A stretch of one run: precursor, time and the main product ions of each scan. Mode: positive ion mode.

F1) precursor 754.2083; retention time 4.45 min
265.1653  25.3
243.1525  29.9
221.1389  33.4
219.1239  15.6
212.1333  13.1
210.1160  13.4
199.1256  29.8
190.1215  39.2
177.1126  62.2
175.0960  27.0
155.1013  15.3
146.0924  17.7
133.0882  100.0
131.0684  19.0
124.0805  23.9
117.0920  16.6
89.0593  70.3
87.0427  19.7

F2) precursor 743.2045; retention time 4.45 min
740.6987  18.7
740.3171  16.8
372.7150  18.4
244.1540  20.9
243.1503  16.8
234.1551  15.9
221.1373  60.4
177.1140  54.5
175.0927  19.0
168.1056  17.1
133.0842  100.0
131.0714  28.7
124.0795  18.1
117.0898  27.1
102.0697  22.1
89.0584  59.8
87.0425  18.4
80.0546  18.1

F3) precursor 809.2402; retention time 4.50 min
802.2325  8.9
529.3179  14.4
309.1822  9.9
265.1641  19.6
243.1508  16.5
221.1405  57.4
199.1260  23.2
177.1128  93.7
168.1058  13.0
155.0958  12.3
142.0901  9.9
134.0872  8.9
133.0856  100.0
124.0815  9.3
102.0688  15.5
89.0591  70.2
87.0448  16.3
80.0531  16.1

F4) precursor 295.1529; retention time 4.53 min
295.1508  100.0
279.2414  8.3
237.1523  7.4
237.0410  6.1
235.1220  9.2
231.2068  4.7
219.0741  8.8
214.1463  4.3
211.2166  5.4
207.0918  5.4
194.0592  4.3
182.1140  5.9
175.1061  6.5
166.0886  8.1
121.1032  6.3
120.0807  12.2
105.0697  5.4
84.0805  7.4

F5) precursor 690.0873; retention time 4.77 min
679.7770  13.7
631.3805  14.6
580.3729  13.0
452.9962  15.5
437.2398  13.4
307.9504  12.4
265.1634  27.6
221.1349  41.6
220.7785  11.5
190.1257  19.9
177.1119  72.4
168.1054  13.4
164.0960  13.7
146.0943  18.9
133.0847  73.9
124.0813  27.0
89.0600  100.0
80.0529  36.0

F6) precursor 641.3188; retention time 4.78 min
641.3205  85.4
639.2948  13.9
517.2341  23.1
516.2352  100.0
431.1835  13.5
430.1682  11.8
429.1691  26.7
301.1546  54.2
243.1520  17.2
221.1376  14.9
199.1242  19.5
177.1099  20.7
155.0979  16.6
133.0871  34.4
124.0811  24.7
102.0675  27.1
89.0583  30.3
80.0529  15.7

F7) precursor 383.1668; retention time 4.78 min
383.1703  100.0
381.1908  30.2
367.1907  6.0
343.0929  9.1
341.1173  5.6
323.1562  11.2
323.1260  5.6
322.1718  8.9
305.2465  5.8
273.0708  8.3
263.1286  13.0
219.1033  5.4
203.1282  6.0
182.0472  7.2
145.0893  5.2
121.0989  11.2
113.9633  5.4
93.0687  17.6

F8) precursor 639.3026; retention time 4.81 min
639.3034  100.0
517.2410  13.0
516.2380  68.6
431.1797  29.4
430.1682  22.0
429.1666  54.6
413.1753  11.5
329.1478  24.3
302.1595  19.1
301.1554  86.9
285.1190  12.0
273.1591  14.0
243.1545  14.3
177.1095  26.5
146.0952  12.1
133.0866  43.8
102.0674  19.5
89.0588  42.9

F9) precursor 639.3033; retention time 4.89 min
639.3054  100.0
637.2866  36.2
517.2354  24.6
516.2324  12.6
432.1817  20.9
431.1821  34.5
429.1638  20.7
329.1535  12.4
305.1488  11.3
302.1500  10.6
301.1517  41.4
257.1276  9.4
199.1253  10.4
177.1124  17.8
133.0846  16.4
131.0675  11.2
124.0788  14.0
89.0617  23.9

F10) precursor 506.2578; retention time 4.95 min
506.2589  100.0
503.3240  8.9
497.9231  5.4
493.5419  6.6
489.4208  5.1
489.2350  7.4
488.2388  10.8
450.5218  6.1
426.2433  7.1
400.2189  5.4
384.1985  5.2
347.0863  5.9
321.2605  5.4
320.1144  10.5
233.1369  6.2
207.1397  6.9
139.1099  6.1
90.0630  6.6

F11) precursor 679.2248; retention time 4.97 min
677.3784  12.6
677.3459  9.3
619.1039  9.7
584.2639  9.0
583.2498  23.0
582.2432  100.0
538.2575  8.6
443.2530  9.7
377.7826  8.8
341.6779  8.3
221.1490  19.9
190.1225  8.3
177.1112  26.9
155.1012  10.2
133.0851  20.1
102.0697  12.0
101.0616  8.8
89.0593  25.5

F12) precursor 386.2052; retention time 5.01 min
371.2626  53.5
368.2664  53.5
346.1723  51.7
336.2326  50.0
321.1172  51.7
270.1342  70.7
201.1486  51.7
187.1505  51.7
181.1256  62.1
162.1014  55.2
147.1202  100.0
133.1007  51.7
125.0619  67.2
121.0639  79.3
119.0830  63.8
107.0851  60.4
95.0484  51.7
81.0737  70.7

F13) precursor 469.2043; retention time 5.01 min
469.2085  100.0
467.2218  29.9
466.2914  9.1
449.3326  10.5
427.0653  8.3
411.2138  9.4
410.1883  12.0
409.1974  12.2
407.2008  11.7
389.1736  9.1
349.1599  12.8
328.1416  10.8
318.1631  9.1
289.1779  11.1
276.1434  8.3
247.1779  8.3
147.1153  42.7
133.0849  10.3

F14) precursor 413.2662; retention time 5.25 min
413.2606  100.0
411.2457  7.7
411.1913  34.2
380.3052  5.8
369.6746  8.1
366.2956  4.7
357.1465  5.3
353.0542  6.0
351.1227  4.9
332.2684  5.5
311.1913  5.3
291.1590  4.7
239.1425  5.1
235.1690  6.4
195.1202  6.4
187.1145  5.1
175.1495  10.3
145.0998  5.1

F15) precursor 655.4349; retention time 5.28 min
655.4367  32.8
653.2755  6.3
390.2639  26.5
389.2686  99.0
372.2620  40.4
371.2588  100.0
357.1412  13.4
354.2621  8.5
353.2500  17.2
326.2536  16.4
325.2551  66.7
317.2247  8.1
307.2399  8.4
197.1290  10.1
147.1168  20.0
145.1022  8.3
133.1024  7.0
98.9836  14.3

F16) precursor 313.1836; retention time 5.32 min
311.2201  25.4
311.1482  36.5
279.2221  21.4
278.2419  23.0
259.2158  34.9
231.1481  24.6
209.0626  26.2
193.1167  26.2
189.1677  25.4
187.1064  19.8
185.0297  19.8
171.0085  21.4
112.0790  22.2
107.0501  19.8
100.9893  20.6
91.0541  100.0
85.0990  19.8
83.0872  22.2

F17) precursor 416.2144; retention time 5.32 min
391.1512  3.1
147.0693  3.2
135.0799  19.0
120.0882  20.2
119.0851  100.0
107.0885  3.7
103.0508  3.2
91.0539  3.2
91.0377  2.8
89.0577  2.8

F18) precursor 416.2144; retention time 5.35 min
401.2504  2.3
391.1552  2.1
389.1928  3.4
356.2176  2.5
341.1964  2.1
285.1974  2.4
281.1434  6.2
171.1254  2.5
143.0019  2.2
135.0815  13.2
123.1191  2.3
120.0910  16.5
119.0847  100.0
107.0843  6.2
105.0679  2.1
85.0267  4.0

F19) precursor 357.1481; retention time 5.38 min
357.1465  100.0
355.2516  5.7
342.2367  6.1
333.2019  8.5
332.1922  11.3
331.1888  12.5
321.2283  7.3
314.1855  7.1
308.1498  7.6
271.1685  5.2
260.2436  4.7
239.0378  5.9
185.0202  5.0
167.0534  6.9
147.1120  13.7
134.8762  7.6
129.0956  10.2
91.0561  5.9

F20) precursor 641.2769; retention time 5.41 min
641.2822  100.0
639.2993  61.6
581.2592  17.0
579.2679  10.7
522.2337  13.8
428.3269  11.0
401.1871  13.2
399.2185  12.0
391.0505  14.8
327.2056  11.6
313.2650  28.9
239.1836  15.7
221.1364  18.2
199.1518  34.3
159.1243  12.3
157.0980  12.9
133.0916  12.0
129.0691  17.9

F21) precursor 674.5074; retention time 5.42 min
674.5105  100.0
672.9683  14.7
658.4785  13.1
657.4943  24.2
469.3094  12.4
425.1557  15.4
359.1430  13.7
358.1526  15.4
357.1463  40.8
291.2205  18.3
248.1727  13.1
233.1779  15.7
221.9263  19.0
175.1322  19.6
173.1384  16.3
133.0839  17.0
131.0718  15.7
117.0931  31.7

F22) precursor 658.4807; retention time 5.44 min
658.4824  11.6
650.3853  13.8
629.3856  10.8
599.2530  8.7
575.0283  9.0
425.3075  10.6
367.2595  12.2
357.1456  13.5
338.2111  10.1
321.1782  10.1
291.2164  25.9
243.1317  9.0
233.1740  73.0
229.1187  8.7
175.1333  100.0
123.1042  8.5
118.0927  8.7
117.0901  87.1

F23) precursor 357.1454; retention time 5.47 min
357.1472  100.0
355.2425  11.5
337.2258  5.7
332.2004  4.6
332.1354  6.0
291.8501  4.6
255.0992  7.8
219.1369  7.1
176.0883  4.8
172.0816  4.6
163.1498  10.3
157.8746  7.8
129.1034  5.3
120.0869  4.8
112.1171  5.1
107.0724  14.9
96.0892  5.5
84.0800  11.5

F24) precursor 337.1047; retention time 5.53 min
337.1063  100.0
335.2942  6.4
301.2124  2.9
270.9672  3.6
265.1115  3.6
225.0561  3.2
199.0463  5.3
197.0218  3.4
197.0000  3.7
195.1309  4.5
193.1077  5.7
165.0883  5.9
155.1084  7.1
134.9971  3.7
115.0509  4.3
109.0646  3.6
91.0528  5.7

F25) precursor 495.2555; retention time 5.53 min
493.2462  41.3
489.1932  16.9
453.1760  17.5
453.1508  16.9
437.2129  45.0
436.2459  15.3
435.2616  15.3
435.2297  22.8
386.8142  15.9
375.2180  47.1
231.1759  27.0
215.1833  27.5
179.1086  18.5
175.1492  100.0
133.1022  32.3
132.0963  15.9
120.0935  18.5
87.0410  18.0

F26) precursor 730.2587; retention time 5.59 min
728.3214  48.8
728.0682  11.7
727.3738  18.5
727.3162  100.0
726.3275  12.7
713.0771  13.6
667.3069  17.6
422.0772  25.6
404.0587  23.5
382.0854  10.8
368.1955  12.3
367.1973  16.4
362.0714  13.3
352.1887  11.7
349.1822  70.4
283.1159  13.9
197.1336  13.0
135.0961  13.6

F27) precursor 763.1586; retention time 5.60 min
761.3745  2.8
760.8709  2.6
643.3256  3.2
582.8597  2.9
469.2154  3.1
405.1563  2.8
400.8017  2.6
384.0834  5.5
383.0858  30.9
383.0325  3.1
382.0834  100.0
363.0867  3.0
362.0728  10.9
303.1108  6.7
300.0849  2.9
299.1328  3.1
249.1769  2.6
196.1230  2.6

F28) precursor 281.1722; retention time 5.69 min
281.1740  100.0
274.9168  5.8
262.2476  6.0
261.2563  4.8
251.2031  7.2
201.0508  5.8
184.1582  4.6
169.0454  6.5
147.1197  8.5
136.9296  4.8
133.1034  6.2
133.0834  7.4
127.0760  6.5
115.9417  9.5
113.0019  6.9
105.0729  8.8
81.0692  13.2

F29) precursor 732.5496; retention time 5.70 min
732.5509  100.0
716.5348  17.1
715.5216  31.7
657.3162  21.8
567.7818  16.3
417.2232  17.1
409.3066  16.7
389.8294  14.3
371.1664  17.5
357.1520  15.5
293.0294  14.3
285.1815  19.0
242.1787  19.8
233.1755  26.6
175.1330  22.6
133.0839  24.6
117.0885  14.7
89.0614  21.4

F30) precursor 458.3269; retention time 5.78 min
458.3252  100.0
446.7621  4.2
441.3132  3.3
440.3182  11.3
440.2660  6.2
438.3104  4.6
437.1412  5.4
433.1988  3.5
407.3297  3.8
394.0991  2.7
373.1822  2.9
362.1609  2.7
282.0696  4.5
231.0906  2.7
201.0888  3.4
185.1351  3.8
157.0883  2.7
149.1296  2.8

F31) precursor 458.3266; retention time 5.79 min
458.3253  100.0
456.7893  2.7
456.1786  4.3
442.3324  4.2
441.3094  12.8
441.2304  3.5
438.1646  3.7
433.1678  2.8
423.2839  2.9
419.1808  3.0
415.1527  2.9
350.0886  2.7
297.1237  3.5
265.1560  2.7
258.9910  3.1
161.1249  2.9
145.1033  5.7
144.0692  2.8

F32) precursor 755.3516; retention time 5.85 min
755.3586  100.0
753.4487  8.9
753.3629  49.0
752.4352  12.1
695.3310  9.5
694.3422  11.9
693.3445  10.6
635.3069  9.1
585.3063  9.5
515.2588  9.5
507.2686  8.9
456.2382  11.3
395.2270  13.9
253.1938  9.1
209.1155  10.8
198.0150  9.5
196.1327  8.7
89.0579  10.0

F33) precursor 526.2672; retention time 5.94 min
526.2717  100.0
524.2885  18.0
523.2864  26.0
467.2561  11.8
467.2318  11.3
466.2490  23.1
465.2469  64.8
412.1779  13.1
406.2232  18.2
405.2206  53.9
345.2013  15.2
285.1812  12.9
203.1795  33.9
161.1308  10.6
145.1017  11.0
121.1023  21.9
107.0883  12.4
89.0583  24.9

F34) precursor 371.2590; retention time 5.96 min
371.2556  100.0
353.2284  8.2
351.3069  12.0
313.2255  10.1
247.9372  5.8
237.1875  7.1
235.1763  11.4
227.1504  6.2
189.1455  6.4
177.1210  6.4
170.0344  8.4
147.0758  5.8
137.1335  5.8
135.1137  9.2
134.0992  6.0
133.1008  6.4
127.0723  7.5
93.0693  7.5

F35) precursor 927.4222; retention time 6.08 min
927.4278  100.0
925.4429  36.0
923.4542  9.7
923.4085  10.9
880.5069  12.3
868.3818  13.0
867.3927  30.2
865.8837  10.1
865.4152  13.8
807.3919  9.4
688.3846  12.8
687.3514  13.5
625.3378  10.9
517.1264  9.2
425.2713  9.9
423.2889  12.1
223.1618  10.4
133.0902  11.4

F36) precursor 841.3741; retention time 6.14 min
839.3957  32.3
838.0243  38.2
783.3870  26.5
781.3666  100.0
779.3743  36.3
721.3408  34.8
635.0358  21.6
601.3181  21.6
481.2727  20.1
460.2940  29.4
421.2314  28.4
339.2219  20.6
279.2181  60.3
183.1169  24.0
177.1135  37.7
145.0978  20.6
131.0692  41.2
89.0563  20.1

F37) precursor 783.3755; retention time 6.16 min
783.3870  100.0
781.4007  85.5
723.3473  32.5
722.4225  11.1
721.3720  22.2
663.3368  25.8
603.3212  20.4
483.9365  11.3
391.9223  11.1
283.1753  16.5
281.2294  13.7
190.1162  12.1
177.1082  30.7
144.0834  13.7
133.0866  18.8
120.0796  12.6
89.0589  23.7
80.0563  11.6

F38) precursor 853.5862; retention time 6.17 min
853.5901  100.0
851.4691  2.5
849.6421  2.8
793.3914  2.0
733.3497  1.8
615.3528  1.6
613.2914  1.5
590.2975  1.5
563.3148  2.4
403.2016  1.7
387.7168  1.6
385.1768  2.0
351.2594  1.6
291.9062  1.6
203.1115  2.3
177.1152  1.9
176.1348  1.9
133.0855  3.2

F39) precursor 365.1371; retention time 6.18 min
365.1365  100.0
363.2522  2.8
363.1526  2.3
320.1438  2.4
289.2524  2.4
278.6940  4.1
243.0980  3.0
234.1371  2.6
215.8026  2.9
195.1229  2.6
175.1429  2.9
168.0983  2.3
151.0721  3.2
133.1018  2.2
121.1026  2.7

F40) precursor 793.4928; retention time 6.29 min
791.5010  94.5
790.9990  100.0
789.5159  6.5
782.9844  5.2
782.4902  8.4
291.2318  10.9
287.1769  5.0
265.1671  8.5
247.2065  12.3
243.1520  4.7
221.1396  10.1
199.1267  7.1
177.1119  17.0
133.0867  25.7
127.1479  4.2
121.0641  5.5
89.0595  21.3
87.0428  5.5

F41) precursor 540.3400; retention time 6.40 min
537.8043  24.0
537.3084  37.1
477.2768  35.1
451.2321  16.7
291.2325  26.6
247.2065  30.1
232.1283  25.2
210.1204  15.9
188.1038  31.5
177.1129  46.7
166.0873  14.0
165.0932  21.2
144.0771  27.9
133.0841  50.9
127.1464  17.1
121.0642  29.6
89.0583  100.0
85.1017  34.6

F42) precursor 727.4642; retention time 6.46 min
727.4603  100.0
725.4598  2.8
725.3716  16.7
724.9592  2.2
724.5164  1.7
724.3851  1.2
723.5105  1.1
666.3565  1.1
665.3526  4.1
641.3539  2.2
605.3316  2.0
545.3124  1.8
425.2718  1.0
391.1990  1.2
199.1217  1.0
199.0931  1.2
133.0871  1.9
89.0588  2.7

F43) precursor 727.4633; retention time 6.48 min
727.4608  100.0
725.5228  1.5
725.4548  2.3
725.3715  28.8
724.9632  2.3
724.5158  2.2
724.4103  1.7
666.3436  2.0
665.3513  6.7
641.3536  1.7
605.3319  3.5
545.3087  4.5
485.2851  2.3
232.1311  1.4
215.0890  1.3
177.1134  2.3
133.0849  4.3
89.0583  1.6

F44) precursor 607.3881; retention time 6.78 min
607.3850  100.0
605.4192  23.5
605.3679  10.5
604.9068  23.0
604.3754  14.9
377.2389  6.2
377.2209  6.2
370.2339  7.2
311.1872  6.9
289.1596  11.3
246.1993  8.1
221.1401  9.8
199.1328  9.1
183.2176  6.9
177.1200  11.6
135.1157  8.2
133.0894  12.2
124.0787  6.7

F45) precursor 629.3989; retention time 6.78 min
629.4024  100.0
627.4295  41.7
627.1402  7.1
626.9298  15.9
582.4540  10.9
305.2580  8.8
301.2188  6.5
298.1778  7.1
247.2094  11.3
221.1337  6.9
217.1054  8.1
177.1150  19.0
166.0899  12.1
159.1197  10.2
133.0840  10.4
119.0776  6.7
89.0592  27.4
85.1021  9.0

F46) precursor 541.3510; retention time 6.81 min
541.3483  100.0
539.3616  8.2
538.8736  9.7
530.8618  8.8
530.3538  7.7
439.2545  5.3
265.1671  3.9
254.1464  3.2
232.1277  8.5
221.1403  5.7
210.1187  3.2
188.1050  5.1
177.1130  8.0
166.0902  10.9
146.0927  4.2
133.0855  12.8
102.0686  3.5
89.0584  12.8

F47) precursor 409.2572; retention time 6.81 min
409.2595  100.0
407.3773  4.3
407.2447  5.0
407.2242  4.4
407.1719  4.1
389.3513  5.1
366.3330  9.4
350.2390  3.6
349.2447  13.8
332.2529  4.8
295.1521  5.8
272.2429  3.9
269.2217  3.8
263.1775  4.4
179.1867  7.3
168.1431  5.0
155.0128  4.6
120.0756  3.9

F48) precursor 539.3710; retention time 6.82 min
539.3687  69.1
531.3506  18.3
530.8661  37.5
530.3553  77.5
323.2328  22.3
301.2227  19.0
243.1497  18.5
232.1268  25.7
227.2361  18.3
221.1407  27.6
210.1173  17.3
199.1245  27.3
177.1113  38.3
166.0903  40.4
134.0891  22.1
133.0854  100.0
124.0833  17.3
89.0576  89.4

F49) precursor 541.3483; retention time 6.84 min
541.3472  100.0
539.3703  12.3
538.8694  13.2
531.3624  4.8
530.8577  9.2
530.3520  14.8
439.2563  9.9
289.1653  4.0
287.1522  4.0
276.1528  5.1
254.1430  3.9
188.1067  4.8
177.1129  7.3
134.0875  3.8
133.0873  7.8
102.0686  4.6
89.0594  17.7
80.0555  4.6

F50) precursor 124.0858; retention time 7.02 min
124.0879  100.0
81.0691  4.7

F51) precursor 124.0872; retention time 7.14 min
124.0864  100.0
84.0626  3.2

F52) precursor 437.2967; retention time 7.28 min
435.3723  31.2
435.1709  19.2
419.3313  25.6
394.2061  22.4
378.2606  23.2
377.2644  92.8
376.2907  21.6
312.1977  21.6
302.1129  28.0
239.1485  48.8
235.0745  25.6
198.0092  21.6
196.1761  21.6
171.0926  21.6
119.0840  19.2
111.1208  25.6
100.0817  27.2
98.9833  100.0

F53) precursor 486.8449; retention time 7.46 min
481.2744  14.9
481.2523  13.9
479.3375  19.8
478.8322  26.7
478.3326  23.2
475.8618  17.8
373.7136  23.5
373.2134  49.4
276.1581  24.2
254.1431  17.6
232.1383  17.8
210.1139  45.0
188.1045  25.4
177.1128  40.8
166.0910  24.2
133.0870  46.7
97.0987  16.1
89.0595  100.0

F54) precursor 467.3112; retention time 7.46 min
467.3089  100.0
465.3015  2.0
456.8191  2.3
456.3176  3.8
351.2010  8.4
254.1400  3.9
232.1281  2.8
210.1180  3.0
199.1237  4.4
177.1116  7.3
155.0957  2.1
144.0742  3.3
134.0896  3.0
133.0868  8.1
124.0806  4.1
117.0907  3.0
113.1254  2.0
89.0586  8.9

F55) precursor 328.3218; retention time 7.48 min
328.3229  100.0
311.2933  23.2
310.3162  20.2
306.2387  6.7
293.2950  3.9
272.1431  3.9
272.1158  7.6
267.2705  8.2
207.1222  7.6
177.1186  4.6
113.1267  5.7
109.1046  5.1
97.1024  9.0
95.0894  3.8

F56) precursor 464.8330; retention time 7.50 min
464.8360  62.5
427.3592  76.0
390.2907  35.4
351.2059  83.3
337.7455  45.8
267.1749  39.6
221.1391  74.0
203.0451  38.5
199.1255  39.6
170.1109  41.7
157.1238  39.6
133.0856  62.5
117.0917  45.8
114.8952  39.6
101.0586  35.4
97.1010  55.2
89.0581  100.0
85.0993  56.2

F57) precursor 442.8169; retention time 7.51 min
437.2330  31.0
434.8202  31.0
434.3036  31.0
427.3601  80.0
360.2690  32.0
330.1903  36.0
329.1868  59.0
321.2130  34.0
299.2918  35.0
262.1680  32.0
243.1533  33.0
149.0946  100.0
144.0769  32.0
139.1559  30.0
135.1204  30.0
133.0913  30.0
95.0832  34.0
89.0561  49.0

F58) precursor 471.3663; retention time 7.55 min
471.3629  100.0
469.3110  57.1
469.2110  3.9
448.2197  4.5
437.2307  5.1
424.3617  4.5
421.0406  4.5
370.2767  5.9
351.1951  7.1
318.8856  6.7
291.2027  4.7
188.0729  9.6
188.0384  4.1
184.9581  4.9
173.1979  3.9
133.0757  6.7
95.0886  5.1
80.9476  6.5

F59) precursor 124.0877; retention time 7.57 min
124.0865  100.0
107.0600  2.3

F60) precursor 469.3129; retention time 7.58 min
469.3111  100.0
466.5513  3.3
466.3257  4.3
450.3969  3.8
449.2086  3.3
449.0337  3.4
448.3930  3.0
405.2641  3.4
350.1596  2.9
341.2901  3.7
231.0800  2.9
225.1788  2.6
212.2009  3.4
199.1285  2.9
157.1055  4.2
121.1035  2.7
89.0593  3.9
80.0539  3.3

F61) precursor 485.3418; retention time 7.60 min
485.3468  100.0
483.4039  23.4
483.3420  3.3
483.2674  2.7
482.3970  34.3
467.4326  3.3
458.2455  2.6
363.2675  3.3
324.2306  2.9
266.3085  3.1
264.2673  5.6
206.1185  6.3
195.1236  4.5
194.1181  4.8
180.1003  3.3
149.1335  4.9
109.1001  4.3
87.0413  4.4

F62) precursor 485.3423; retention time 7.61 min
485.3448  100.0
483.4060  8.8
482.3976  26.0
427.3280  2.8
315.2391  2.1
292.3027  1.7
283.2682  1.6
264.2686  3.6
206.1236  2.3
202.9267  1.7
194.1183  4.5
180.1045  2.1
177.1645  1.9
177.1135  1.6
141.1096  1.7
132.0998  1.5
108.1282  2.1
99.0791  1.5

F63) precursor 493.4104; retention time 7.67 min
493.4128  100.0
477.3781  16.8
343.3232  14.1
299.2927  33.5
284.2654  11.9
284.1799  9.7
283.2646  87.3
283.1756  57.2
239.1471  9.3
222.1305  6.3
221.1434  10.0
177.1130  59.0
141.1613  7.6
133.0856  68.8
117.0907  20.1
99.1215  7.8
89.0597  68.4
85.0995  20.9

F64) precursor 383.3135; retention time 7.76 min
383.3131  100.0
381.3345  1.3
339.3477  4.3
338.3425  15.6
332.2212  0.9
322.3279  1.0
321.3127  1.5
305.7428  1.2
268.2691  0.8
229.0979  0.8
212.2078  0.9
165.1301  0.8
157.1406  0.7
149.1270  0.8
132.1031  2.9
128.1026  1.3
127.1519  0.9
126.0508  1.0

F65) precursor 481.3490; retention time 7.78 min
481.3507  100.0
479.3382  2.9
477.2720  2.7
437.2202  2.9
419.3580  2.7
282.2889  2.8
264.2696  6.7
245.1331  3.0
222.0629  2.5
207.1217  4.0
206.1180  11.9
199.0935  2.7
155.0119  3.0
153.0744  3.3
102.9407  2.7
101.0726  3.3
87.0468  2.8
86.0963  2.5

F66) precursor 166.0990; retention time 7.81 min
166.0989  100.0
149.0757  5.3
125.0758  20.4
124.0879  53.2
121.0800  15.7

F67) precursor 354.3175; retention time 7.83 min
354.3124  28.9
350.3099  14.0
345.2240  11.4
332.3064  13.3
331.2996  100.0
313.2977  14.9
290.8954  10.2
221.1303  8.9
151.1449  7.9
150.1381  8.3
141.1087  8.3
115.0541  8.3
101.0470  15.9
100.0592  8.6
99.0610  24.1
85.0459  10.8
77.0059  9.2
75.0273  10.2

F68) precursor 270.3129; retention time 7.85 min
213.8971  50.0
212.8730  42.8
211.1280  92.8
191.0923  50.0
189.9962  54.7
171.0974  52.3
145.0773  100.0
107.0864  76.2

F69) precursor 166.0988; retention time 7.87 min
166.0984  100.0
125.0903  13.0
124.0860  82.2
94.0619  6.1

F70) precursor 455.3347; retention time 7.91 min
455.3351  100.0
453.7881  5.4
453.5440  4.2
452.3584  8.1
394.7553  4.7
320.1886  4.6
292.2802  3.9
285.0048  3.7
283.2682  4.6
201.1301  3.0
198.0755  6.5
196.9549  4.9
191.1562  3.9
166.0850  5.8
149.0604  4.4
147.1194  3.9

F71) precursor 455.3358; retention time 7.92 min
455.3362  100.0
453.4732  6.3
453.4059  8.5
452.4968  4.5
434.3709  4.0
334.3370  5.1
321.2018  6.0
271.8840  5.8
262.2460  8.9
261.1573  4.3
239.9308  4.9
166.0849  6.7
133.0827  4.7
86.0612  5.4

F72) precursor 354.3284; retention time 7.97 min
354.3243  37.0
349.3189  7.5
333.3034  10.3
332.3036  21.3
331.3022  100.0
314.2902  12.6
313.2937  10.7
149.0978  9.9
139.0858  6.9
128.1042  8.5
118.0750  6.9
117.0764  5.9
113.0761  7.1
107.0527  7.3
99.1178  6.5
89.0417  7.7
77.0049  23.7
75.0252  14.8

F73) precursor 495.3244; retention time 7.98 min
495.3266  100.0
493.3584  12.8
480.4624  8.0
453.3522  7.4
437.2218  6.7
358.1712  8.6
312.3008  6.7
312.2475  6.3
311.2952  22.7
301.2214  8.8
298.2711  6.3
293.2288  6.7
280.2551  6.9
197.2079  6.1
144.0750  6.9
139.1485  6.7
133.0846  16.8
111.1125  5.5

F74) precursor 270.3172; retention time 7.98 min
270.3186  100.0
230.1473  8.7
227.0966  7.4
190.1136  5.5
189.8094  6.4
189.1135  6.1
169.0758  5.8
93.0704  7.7

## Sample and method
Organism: Homo sapiens
Instrument: maXis
Study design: Untargeted LC-MS/MS metabolomics of fecal swab samples from a large citizen-science human gut cohort.
Extract: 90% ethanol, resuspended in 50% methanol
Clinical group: unhealthy (not otherwise specified)
Material: feces
Data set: AmericanGut3K dataset
Tags: Fecal
Repository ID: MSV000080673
